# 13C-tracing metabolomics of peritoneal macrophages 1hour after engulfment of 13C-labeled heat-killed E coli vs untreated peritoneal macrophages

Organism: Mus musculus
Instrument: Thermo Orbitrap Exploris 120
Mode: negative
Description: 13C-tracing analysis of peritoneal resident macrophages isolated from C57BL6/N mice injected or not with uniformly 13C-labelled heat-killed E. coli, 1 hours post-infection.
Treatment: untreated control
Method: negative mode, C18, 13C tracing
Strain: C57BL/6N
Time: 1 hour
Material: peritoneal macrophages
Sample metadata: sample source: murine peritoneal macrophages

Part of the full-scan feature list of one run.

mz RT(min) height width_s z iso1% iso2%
403.325 2.80 1.1e5 6 - - -
152.002 2.80 1.0e5 2 - - -
671.466 2.80 8.7e4 3 - - -
239.060 2.80 5.2e5 2 - - -
751.548 2.80 4.4e5 39 - - -
249.153 2.80 4.3e5 74 - - -
717.527 2.80 3.4e5 31 - - -
571.112 2.80 1.6e5 1 - - -
261.985 2.80 1.4e5 9 - - -
255.124 2.80 1.3e5 5 - - -
145.087 2.80 1.2e5 2 - - -
137.892 2.80 1.1e5 5 - - -
475.382 2.80 1.1e5 3 - - -
792.531 2.80 1.0e5 2 - - -
337.234 2.80 1.0e5 3 - - -
248.973 2.80 9.9e4 3 - - -
341.270 2.80 9.7e4 3 - - -
808.514 2.80 9.4e4 4 - - -
677.449 2.81 1.5e5 2 - - -
183.066 2.81 1.4e5 6 - - -
656.458 2.81 1.1e5 3 - - -
329.161 2.81 1.0e5 7 - - -
119.976 2.81 8.8e4 2 - - -
278.188 2.81 8.2e4 3 - - -
309.174 2.81 4.2e5 20 - - -
672.498 2.81 3.2e5 15 - - -
795.550 2.81 1.2e5 13 - - -
839.563 2.81 1.1e5 2 - - -
222.125 2.81 1.0e5 9 - - -
728.524 2.82 1.3e5 6 - - -
332.676 2.82 1.2e5 9 - - -
311.157 2.82 1.1e5 10 - - -
809.534 2.82 9.1e4 2 - - -
369.267 2.82 1.1e5 8 - - -
200.986 2.82 1.0e5 1 - - -
673.500 2.82 1.0e5 6 - - -
212.979 2.82 8.4e4 5 - - -
765.507 2.83 2.7e5 6 - - -
501.435 2.83 1.5e5 2 - - -
515.282 2.83 1.1e5 2 - - -
79.957 2.83 9.6e4 2 - - -
648.470 2.83 7.4e4 2 - - -
249.078 2.84 2.0e5 15 - - -
842.591 2.84 1.5e5 22 - - -
820.599 2.84 1.0e5 2 - - -
466.310 2.84 1.0e5 2 - - -
194.049 2.84 9.8e4 3 - - -
517.393 2.84 7.5e4 2 - - -
455.374 2.84 1.2e5 7 - - -
343.213 2.84 9.5e4 4 - - -
446.242 2.84 9.4e4 1 - - -
357.156 2.84 7.3e4 2 - - -
547.422 2.85 2.0e5 6 - - -
365.249 2.85 1.9e5 4 - - -
397.333 2.85 1.9e5 5 - - -
405.304 2.85 1.2e5 5 - - -
185.046 2.85 1.1e5 3 - - -
199.134 2.85 1.1e5 2 - - -
180.034 2.85 7.3e5 44 - - -
715.610 2.85 2.7e5 2 - - -
403.325 2.85 2.1e5 3 - - -
365.247 2.85 2.1e5 2 - - -
439.379 2.85 1.4e5 2 - - -
570.331 2.85 1.0e5 6 - - -
211.061 2.85 7.6e4 3 - - -
337.205 2.86 4.0e5 2 - - -
716.613 2.86 2.1e5 1 - - -
283.137 2.86 1.0e5 4 - - -
134.035 2.86 1.0e5 2 - - -
269.103 2.86 1.0e5 2 - - -
203.092 2.86 9.7e4 2 - - -
235.137 2.86 8.4e4 3 - - -
513.356 2.86 2.1e5 16 - - -
897.586 2.86 1.5e5 5 - - -
240.077 2.86 1.2e5 16 - - -
79.957 2.86 1.1e5 2 - - -
305.249 2.87 5.3e5 2 - - -
72.993 2.87 1.6e5 13 - - -
125.061 2.87 1.3e5 9 - - -
763.588 2.87 9.9e4 2 - - -
233.103 2.87 8.6e4 2 - - -
759.538 2.87 7.4e4 5 - - -
166.994 2.87 5.9e5 38 - - -
269.249 2.87 3.6e5 4 - - -
500.278 2.87 7.7e4 2 - - -
345.155 2.87 1.4e5 7 - - -
677.448 2.87 1.1e5 4 - - -
315.181 2.87 9.4e4 5 - - -
585.360 2.87 9.1e4 3 - - -
211.134 2.87 8.5e4 3 - - -
199.007 2.88 2.2e5 10 - - -
633.459 2.88 1.9e5 7 - - -
337.185 2.88 1.6e5 22 - - -
723.497 2.88 1.3e5 2 - - -
755.525 2.88 7.8e4 2 - - -
425.364 2.88 2.8e5 2 - - -
79.957 2.88 1.3e5 2 - - -
595.370 2.88 1.1e5 2 - - -
112.999 2.88 1.1e5 4 - - -
792.531 2.88 1.1e5 2 - - -
115.076 2.88 9.5e4 6 - - -
814.556 2.88 9.4e4 2 - - -
239.129 2.88 9.3e4 2 - - -
185.155 2.88 9.1e4 14 - - -
327.254 2.89 3.3e5 2 - - -
481.302 2.89 1.3e5 9 - - -
515.282 2.89 9.9e4 4 - - -
182.009 2.89 9.7e4 2 - - -
235.112 2.89 9.4e4 2 - - -
203.056 2.89 1.2e5 3 - - -
820.601 2.89 1.1e5 2 - - -
301.166 2.89 7.6e4 6 - - -
389.330 2.90 3.2e5 11 - - -
777.564 2.90 1.9e5 30 - - -
321.211 2.90 1.5e5 19 - - -
738.542 2.90 1.2e5 11 - - -
174.049 2.90 1.1e5 9 - - -
745.530 2.90 1.0e5 8 - - -
192.083 2.90 1.0e5 6 - - -
391.290 2.90 8.0e4 3 - - -
135.945 2.90 7.1e4 2 - - -
597.529 2.90 1.9e5 4 - - -
187.134 2.90 1.2e5 2 - - -
278.188 2.90 1.1e5 14 - - -
501.435 2.90 1.1e5 4 - - -
381.338 2.91 7.1e5 2 1 26 -
267.233 2.91 4.6e5 6 - - -
417.314 2.91 1.1e5 2 - - -
203.093 2.91 9.9e4 8 - - -
285.098 2.91 9.1e4 6 - - -
116.926 2.91 2.3e5 5 - - -
466.310 2.91 1.0e5 5 - - -
342.199 2.91 9.3e4 4 - - -
233.103 2.91 8.6e4 5 - - -
116.972 2.91 9.7e4 4 - - -
283.137 2.91 9.3e4 4 - - -
383.317 2.92 9.9e4 3 - - -
723.497 2.92 8.1e4 2 - - -
341.137 2.92 7.6e4 2 - - -
116.926 2.92 2.7e5 6 - - -
143.108 2.92 1.5e5 4 - - -
769.558 2.92 1.3e5 8 - - -
331.140 2.92 1.2e5 4 - - -
289.129 2.92 9.0e4 5 - - -
715.492 2.93 1.5e5 8 - - -
558.401 2.93 1.3e5 12 - - -
611.329 2.93 1.2e5 4 - - -
183.103 2.93 9.8e4 3 - - -
389.347 2.93 9.7e4 5 - - -
673.500 2.93 9.6e4 2 - - -
202.970 2.93 9.3e4 1 - - -
134.897 2.93 6.8e4 2 - - -
887.566 2.93 3.7e5 4 1 60 -
740.501 2.93 1.4e5 10 - - -
173.118 2.93 1.4e5 11 - - -
486.273 2.93 1.2e5 8 - - -
240.081 2.93 9.3e4 2 - - -
311.157 2.93 8.8e4 2 - - -
197.082 2.93 8.0e4 3 - - -
792.531 2.93 7.9e4 2 - - -
305.216 2.94 1.2e5 6 - - -
726.508 2.94 9.9e4 3 - - -
583.513 2.94 8.4e4 3 - - -
313.129 2.94 7.7e4 3 - - -
101.061 2.94 7.4e4 2 - - -
390.329 2.94 1.4e5 2 - - -
211.098 2.94 1.2e5 4 - - -
332.676 2.94 1.2e5 8 - - -
590.339 2.94 1.1e5 5 - - -
251.096 2.95 2.3e5 5 - - -
215.165 2.95 9.9e4 3 - - -
391.289 2.95 9.5e4 6 - - -
471.264 2.96 9.4e4 3 - - -
323.127 2.96 8.7e4 1 - - -
239.060 2.96 8.6e4 3 - - -
247.119 2.96 8.0e4 2 - - -
99.009 2.96 9.8e4 3 - - -
199.134 2.96 9.3e4 2 - - -
185.046 2.96 9.3e4 4 - - -
331.264 2.96 6.4e5 2 1 20 -
791.543 2.97 3.1e5 5 - - -
505.375 2.97 1.2e5 6 - - -
284.290 2.97 1.2e5 1 - - -
746.561 2.97 9.1e4 3 - - -
235.137 2.97 9.1e4 2 - - -
397.163 2.97 8.3e4 3 - - -
762.507 2.97 7.6e4 1 - - -
367.270 2.97 3.0e5 28 - - -
465.431 2.97 1.6e5 3 - - -
189.040 2.97 1.1e5 6 - - -
83.050 2.97 9.6e4 5 - - -
656.459 2.97 9.5e4 2 - - -
431.320 2.97 9.3e4 2 - - -
357.192 2.97 8.4e4 3 - - -
730.540 2.97 7.9e4 5 - - -
351.203 2.98 1.4e5 11 - - -
114.949 2.98 9.8e4 2 - - -
307.095 2.98 8.1e4 2 - - -
585.361 2.98 7.0e4 2 - - -
790.539 2.98 5.5e5 6 - - -
